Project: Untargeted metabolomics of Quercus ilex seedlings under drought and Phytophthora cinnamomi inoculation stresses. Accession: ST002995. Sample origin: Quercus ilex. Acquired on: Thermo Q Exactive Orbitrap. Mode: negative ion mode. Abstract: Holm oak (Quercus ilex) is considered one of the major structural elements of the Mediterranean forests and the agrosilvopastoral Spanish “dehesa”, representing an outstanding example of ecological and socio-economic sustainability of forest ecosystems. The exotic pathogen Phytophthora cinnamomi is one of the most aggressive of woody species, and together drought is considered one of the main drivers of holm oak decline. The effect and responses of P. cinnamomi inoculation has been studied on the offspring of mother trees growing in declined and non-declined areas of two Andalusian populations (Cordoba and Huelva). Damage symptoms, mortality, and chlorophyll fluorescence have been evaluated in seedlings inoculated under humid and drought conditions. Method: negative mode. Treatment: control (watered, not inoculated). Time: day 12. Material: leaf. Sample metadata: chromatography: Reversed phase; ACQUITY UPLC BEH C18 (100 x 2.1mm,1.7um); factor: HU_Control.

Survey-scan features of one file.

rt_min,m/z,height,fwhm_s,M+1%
7.31,167.1078,1.6e6,3,12
7.31,512.6485,1.6e6,2,-
7.31,481.1693,1.2e6,3,20
7.31,611.2701,9.6e5,3,36
7.32,461.2024,7.0e6,3,25
7.32,593.1535,6.2e6,3,35
7.32,126.8041,1.2e6,4,-
7.32,505.2078,6.7e6,3,28
7.32,573.1858,1.5e6,3,28
7.32,967.4166,1.3e6,2,47
7.32,997.4285,8.8e5,3,53
7.32,637.1644,8.7e5,4,35
7.33,535.2182,5.0e6,3,32
7.33,463.2185,4.0e6,3,25
7.33,501.8378,1.1e6,1,-
7.33,512.6653,1.0e6,2,-
7.33,475.2881,1.2e6,3,-
7.34,445.2068,3.3e6,4,22
7.34,407.3012,2.6e6,3,19
7.34,633.2179,1.5e6,3,41
7.34,473.2731,1.4e6,4,26
7.35,483.1867,2.2e6,3,25
7.35,243.1598,1.2e6,6,-
7.35,481.1860,1.2e6,4,24
7.35,531.2418,1.2e6,3,27
7.35,333.1373,8.5e5,3,19
7.35,597.2913,4.6e6,3,37
7.35,543.1838,1.5e6,4,26
7.35,665.2783,1.1e6,3,32
7.35,113.5554,1.0e6,6,-
7.35,112.4197,9.7e5,3,-
7.35,406.2890,9.6e5,4,-
7.36,110.9756,3.5e6,5,-
7.36,577.1599,1.2e6,4,34
7.36,130.9439,7.4e6,11,-
7.36,389.1812,2.2e6,3,24
7.36,463.2542,9.2e5,4,29
7.37,233.0850,4.7e6,3,10
7.37,489.2341,1.4e6,4,31
7.37,621.2158,4.7e6,3,28
7.37,733.3071,2.1e6,4,38
7.37,529.2650,1.1e6,5,-
7.37,433.2077,1.1e6,3,24
7.37,599.2128,9.9e5,3,36
7.37,557.2224,9.8e5,3,23
7.37,551.2700,9.5e5,3,28
7.38,691.2961,2.3e6,3,39
7.38,551.2130,1.6e6,4,26
7.38,535.2755,1.2e6,4,-
7.38,527.2493,8.5e5,4,32
7.39,89.0243,1.7e6,38,-
7.39,125.0242,1.2e6,95,-
7.40,101.0241,1.1e6,1,-
7.40,451.2182,8.7e5,3,26
7.40,461.2026,7.7e6,3,26
7.40,293.0876,3.2e6,3,15
7.40,577.2008,3.0e6,3,21
7.40,549.2335,1.2e6,3,-
7.41,545.1998,5.9e6,4,-
7.41,483.2000,4.8e6,4,25
7.41,579.1741,3.8e6,4,33
7.41,565.1600,1.3e6,4,-
7.41,613.2859,1.3e6,3,-
7.41,629.2048,1.2e6,4,32
7.41,495.1871,9.9e5,3,28
7.41,613.1875,9.0e5,4,-
7.41,451.1242,8.8e5,3,27
7.42,575.2698,1.7e6,3,27
7.42,269.1392,7.7e6,3,14
7.42,405.2853,4.3e6,6,21
7.42,546.2032,1.4e6,4,21
7.42,489.2679,9.8e5,3,-
7.43,647.3278,5.3e6,2,35
7.43,112.9817,3.1e6,6,-
7.43,627.1688,2.2e6,4,31
7.43,89.0243,1.6e6,32,-
7.43,481.1710,1.3e6,3,30
7.43,101.0242,9.6e5,85,-
7.43,255.1599,8.3e5,3,-
7.43,633.3485,6.9e6,2,34
7.43,112.9887,2.7e6,18,-
7.43,617.3171,1.3e6,3,36
7.43,631.2030,8.7e5,3,33
7.44,445.2439,3.8e6,3,27
7.44,551.2494,3.7e6,3,31
7.44,373.1498,1.9e6,3,22
7.44,581.2597,1.7e6,3,38
7.44,657.1813,1.3e6,3,-
7.44,441.1375,8.4e5,4,-
7.44,685.3792,8.3e5,3,30
7.45,321.0927,6.4e6,3,14
7.45,509.2386,5.6e6,4,29
7.45,513.2310,1.8e6,3,28
7.45,473.2728,1.5e6,6,-
7.45,393.2255,1.4e6,2,24
7.45,315.0759,1.3e6,3,17
7.45,389.0802,1.1e6,3,-
7.45,503.2131,1.0e6,5,23
7.45,623.2315,2.0e6,4,28
7.45,283.0949,1.5e6,3,9
7.46,605.2212,2.6e6,3,33
7.46,597.2911,2.5e6,3,37
7.46,561.2911,1.8e6,5,29
7.46,305.0767,1.6e6,3,11
7.46,565.2487,1.0e6,3,27
7.46,567.2440,8.3e6,3,32
7.46,555.2438,1.4e6,4,-
7.46,635.2314,1.2e6,3,38
7.46,509.2226,1.1e6,3,-
7.46,611.3065,1.1e6,3,-
7.46,665.2786,9.5e5,3,41
7.47,569.3536,3.4e6,7,31
7.47,637.3411,1.5e6,8,33
7.47,419.1919,1.4e6,3,28
7.47,593.1296,1.0e6,3,33
7.47,655.3327,5.0e6,3,35
7.47,479.1554,1.2e6,3,-
7.47,112.4193,1.0e6,9,-
7.48,505.2079,1.9e6,3,30
7.48,228.1602,9.0e5,3,-
7.49,130.9440,7.2e6,1,-
7.49,507.2230,2.5e6,3,27
7.49,321.1339,1.3e6,3,18
7.49,112.9816,3.1e6,7,-
7.49,435.1268,1.3e6,4,24
7.49,477.2339,9.9e5,5,-
7.50,719.3127,1.9e6,3,42
7.50,627.2632,1.1e6,3,37
7.50,559.2754,3.7e6,3,30
7.50,379.2697,1.0e6,3,22
7.51,531.2436,1.8e6,3,27
7.51,573.1946,1.2e6,4,30
7.52,577.2861,2.9e6,4,32
7.52,267.1235,1.1e6,3,-
7.53,539.2496,6.6e6,3,31
7.53,569.2599,3.7e6,3,35
7.53,611.3066,2.1e6,3,35
7.53,301.1653,1.4e6,3,16
7.53,459.2232,1.0e6,4,30
7.53,627.1711,9.4e5,3,35
7.53,575.2704,9.1e5,4,34
7.53,503.2496,9.0e5,5,30
7.53,589.2107,6.3e6,4,28
7.53,112.9816,3.0e6,9,-
7.53,607.2368,1.7e6,3,34
7.53,511.1946,8.9e5,4,30
7.54,635.1400,7.1e6,3,35
7.54,573.2160,1.9e6,3,35
7.55,130.9440,7.4e6,3,-
7.55,110.9757,3.8e6,6,-
7.55,749.1332,1.2e6,3,32
7.55,113.5559,1.1e6,10,-
7.55,112.4192,8.9e5,3,-
7.56,479.2131,2.5e6,3,24
7.56,225.1130,1.0e6,4,-
7.56,681.1785,8.8e5,3,41
7.57,535.2389,1.5e6,3,32
7.57,112.4191,1.1e6,3,-
7.57,569.3536,2.9e6,4,34
7.57,637.3413,1.2e6,4,36
7.58,545.2000,2.7e6,3,24
7.58,599.2339,2.4e6,3,36
7.58,579.1744,1.2e6,3,38
7.58,643.2023,2.6e6,3,38
7.58,483.2000,1.7e6,3,21
7.58,575.2313,1.4e6,6,32
7.58,527.2491,1.1e6,3,27
7.58,465.2337,1.0e6,3,28
7.58,629.2037,8.5e5,3,-
7.59,675.2284,1.4e6,3,38
7.59,130.9440,7.6e6,3,-
7.59,112.9821,2.9e6,2,-
7.59,685.3792,1.0e6,3,38
7.60,110.9757,3.8e6,3,-
7.60,267.1235,2.0e6,3,15
7.60,359.1707,1.3e6,3,17
7.60,617.3171,1.1e6,6,36
7.60,461.2026,1.9e6,3,27
7.60,469.2285,1.1e6,3,23
7.61,117.9285,2.2e6,8,-
7.61,110.9757,3.9e6,3,-
7.62,130.9440,8.2e6,1,-
7.62,78.9589,2.1e6,35,-
7.62,112.4193,9.0e5,5,-
7.62,113.5560,9.0e5,6,-
7.63,507.2439,7.8e6,6,24
7.63,507.2229,2.0e6,3,29
7.63,112.9821,2.9e6,3,-
7.64,114.9896,2.0e6,31,-
7.64,365.1366,1.8e6,3,23
7.64,509.1657,1.2e6,3,25
7.64,427.1368,1.0e6,3,20
7.65,509.2229,7.7e6,4,24
7.65,577.2104,1.8e6,3,32
7.65,575.2494,1.3e6,4,41
7.65,600.2372,8.5e5,3,-
7.65,569.2233,3.9e6,3,30
7.65,537.2172,1.7e6,3,-
7.65,407.3011,1.6e6,4,-
7.65,475.2891,8.5e5,8,24
7.65,637.2105,8.5e5,3,34
7.65,483.2232,8.3e5,3,29
7.66,563.2346,3.7e6,3,29
7.66,115.9205,2.8e6,44,-
7.67,112.9815,3.3e6,9,-
7.67,443.2281,1.2e6,5,35
7.67,565.2645,9.5e5,3,32
7.67,511.2139,8.9e5,4,29
7.68,577.2859,2.4e6,4,31
7.68,461.2389,1.7e6,3,23
7.68,469.2285,1.2e6,3,25
7.68,631.2215,1.1e6,3,25
7.68,613.1900,2.5e6,3,30
7.68,557.2596,8.9e5,3,30
7.69,301.1652,4.0e6,3,16
7.69,551.2489,1.1e6,3,38
7.70,447.2225,7.8e6,3,23
7.70,483.1867,5.5e6,3,25
7.70,483.2005,3.1e6,3,24
7.70,579.1744,2.6e6,3,29
7.70,629.2042,1.7e6,3,27
7.70,565.1587,1.1e6,3,27
7.70,545.1998,5.7e6,3,24
7.70,559.2754,2.8e6,3,32
7.71,567.3379,1.5e6,4,32
7.71,731.2913,1.1e6,3,48
7.71,553.2859,9.3e5,4,33
7.71,627.2630,9.1e5,3,-
7.71,523.2388,1.5e6,3,34
7.72,495.1869,4.5e6,3,26
7.72,473.2727,5.7e6,4,25
7.72,315.1810,4.5e6,3,17
7.73,405.2853,6.4e6,4,24
7.73,383.1683,2.8e6,3,18
7.73,491.2314,1.3e6,3,32
7.73,435.2236,1.1e6,3,-
7.73,113.5552,9.6e5,3,-
7.73,112.4197,9.5e5,2,-
7.74,569.2234,5.0e6,3,32
7.74,115.9205,3.0e6,3,-
7.74,629.2804,1.0e6,4,29
7.74,637.2111,9.9e5,3,37
7.75,269.1756,6.4e6,3,17
7.75,567.2440,1.9e6,3,30
7.76,429.1737,4.1e6,3,19
7.76,173.1181,3.4e6,3,9
7.76,537.2340,2.7e6,3,34
7.76,445.2440,7.4e6,3,26
7.76,113.5562,1.0e6,4,-
7.78,683.2888,1.4e6,3,31
7.78,539.2495,1.4e6,3,36
7.78,461.2035,8.6e5,3,25
7.78,215.1286,9.5e5,3,16
7.79,461.2390,6.4e6,3,26
7.79,529.2260,2.9e6,3,27
7.79,597.2912,3.7e6,3,31
7.79,601.3224,2.0e6,3,34
7.79,375.1656,1.4e6,3,24
7.80,513.2330,4.5e6,3,25
7.80,115.9205,2.9e6,4,-
7.80,549.2545,1.4e6,11,-
7.80,581.2213,1.2e6,3,28
7.81,469.2285,2.6e6,3,26
7.81,112.9816,3.4e6,14,-
7.81,567.3379,1.9e6,4,33
7.81,631.2022,8.9e5,3,43
7.82,739.1662,3.2e6,3,45
7.84,235.9258,2.1e6,98,-
7.84,525.2333,2.0e6,3,-
7.85,110.9757,4.3e6,8,-
7.85,113.5566,8.4e5,4,-
7.86,114.9896,2.0e6,20,-
7.86,115.9205,3.1e6,4,-
7.86,575.2314,2.1e6,3,28
7.86,587.2490,1.1e6,3,40
7.86,559.2156,9.6e5,3,20
7.86,481.1710,8.8e5,3,24
7.87,633.2547,9.2e5,3,37
7.87,405.2853,3.0e6,5,28
7.88,473.2727,1.8e6,5,27
7.88,113.5557,9.4e5,4,-
7.90,517.2283,5.5e6,3,28
7.90,677.1502,3.1e6,3,43
7.90,549.2159,9.3e5,3,23
7.90,585.2155,9.0e5,3,31
7.91,615.3016,5.1e6,3,34
7.91,481.2287,3.8e6,3,24
7.91,525.2334,3.3e6,3,32
7.91,375.1656,1.4e6,3,20
7.91,791.1434,1.2e6,3,45
7.91,513.2311,1.1e6,3,-
7.91,637.2837,9.4e5,3,29
7.92,769.1769,8.8e5,3,52
7.92,445.2440,7.2e6,3,22
7.92,571.2754,2.9e6,3,31
7.93,78.9589,2.0e6,13,-
7.93,577.2860,1.7e6,6,29
7.93,479.1555,9.8e5,4,27
7.93,110.9757,4.6e6,3,-
7.93,567.3380,2.3e6,3,31
7.93,493.2470,1.8e6,4,-
7.94,607.2754,9.1e5,3,38
7.95,557.2597,4.6e6,3,32
7.95,115.9205,3.0e6,3,-
7.95,601.2498,1.1e6,3,37
7.95,397.2721,9.6e5,4,24
7.95,112.4186,8.4e5,2,-
7.95,739.1662,3.3e6,3,42
7.95,543.2805,1.6e6,6,-
7.95,577.2646,1.4e6,3,36
7.95,625.2472,1.1e6,3,30
7.96,112.9819,3.1e6,11,-
7.96,112.4192,9.2e5,6,-
7.98,305.0815,8.4e5,3,28
7.98,193.0867,1.6e6,3,12
7.98,483.2443,1.3e6,3,24
7.98,565.3224,8.5e5,3,35
7.99,361.1864,3.6e6,3,17
7.99,495.2445,2.3e6,3,24
8.00,249.1105,7.6e6,3,13
8.00,183.1388,3.3e6,3,11
8.00,317.0978,2.0e6,3,17
8.00,509.2384,1.5e6,3,32
8.00,325.1054,1.4e6,3,15
8.00,347.0873,9.2e5,3,-
8.00,112.9817,3.5e6,8,-
8.01,113.5558,9.0e5,5,-
8.01,112.4194,8.8e5,2,-
8.02,551.3430,1.4e6,4,26
8.02,617.2420,1.5e6,3,30
8.03,549.2547,7.9e6,3,28
8.03,571.2390,1.1e6,3,33
8.03,473.2727,1.1e6,9,27
8.03,357.2642,9.5e5,14,-
8.03,579.2420,8.7e5,6,38
8.03,505.3016,8.6e5,3,28
8.04,327.2173,7.3e6,4,21
8.04,110.9757,4.2e6,3,-
8.04,669.3102,2.1e6,3,38
8.04,310.1633,9.8e5,3,-
8.04,395.2046,9.5e5,4,23
8.04,597.1972,8.5e5,4,38
8.05,115.9205,3.3e6,4,-
8.05,739.1662,1.2e6,3,46
8.05,511.2541,6.5e6,6,28
8.05,459.2233,9.9e5,6,25
8.06,110.9757,4.1e6,1,-
8.06,113.0242,9.7e5,2,-
8.07,112.9817,3.4e6,9,-
8.08,110.9757,4.6e6,2,-
8.08,569.2596,1.3e6,3,40
8.08,577.2860,1.0e6,5,30
8.10,695.4003,1.9e6,3,40
8.10,781.1766,1.4e6,3,46
8.10,763.3879,1.2e6,3,50
8.10,571.2756,1.1e6,4,37
8.10,539.2492,2.1e6,3,38
8.11,495.2444,2.0e6,4,23
8.11,599.3068,1.0e6,3,32
8.12,102.9567,1.1e6,46,-
8.12,587.2492,1.0e6,3,36
8.12,520.9093,5.0e6,66,-
8.12,110.9757,4.8e6,4,-
8.12,557.2596,1.5e6,3,29
8.13,213.1494,1.9e6,3,14
8.14,445.2440,2.5e6,4,27
8.14,389.2904,1.9e6,8,23
8.15,541.2649,1.2e6,3,32
8.15,78.9589,2.0e6,3,-
8.16,115.9205,3.4e6,7,-
8.16,113.5562,9.6e5,2,-
8.16,429.2125,9.1e5,3,27
8.17,112.9815,3.2e6,6,-
8.17,611.2683,1.3e6,4,34
8.18,78.9589,2.0e6,3,-
8.18,669.3851,1.2e6,3,37
8.18,221.9465,2.8e6,154,4
8.18,112.4190,9.6e5,7,-
8.19,110.9757,4.8e6,3,-
8.19,89.0243,1.3e6,14,-
8.19,113.5549,8.4e5,6,-
8.20,112.9818,3.8e6,5,-
8.20,115.9205,3.0e6,1,-
8.21,553.3588,3.0e6,5,31
8.21,443.2282,1.7e6,6,23
8.21,113.0242,1.1e6,5,-
8.21,621.3464,9.0e5,4,-
8.23,405.2853,3.2e6,3,29
8.23,671.3063,1.4e6,3,35
8.24,78.9589,2.1e6,3,-
8.24,473.2727,1.1e6,3,24
8.25,695.4004,3.6e6,3,44
8.25,599.3068,1.5e6,3,32
8.25,763.3882,1.4e6,3,35
8.26,112.4195,1.2e6,2,-
8.26,89.0243,1.2e6,2,-
8.26,557.2959,1.9e6,3,28
8.27,601.3226,1.2e6,3,35
8.27,113.0248,9.0e5,1,-
8.28,575.2703,1.7e6,3,26
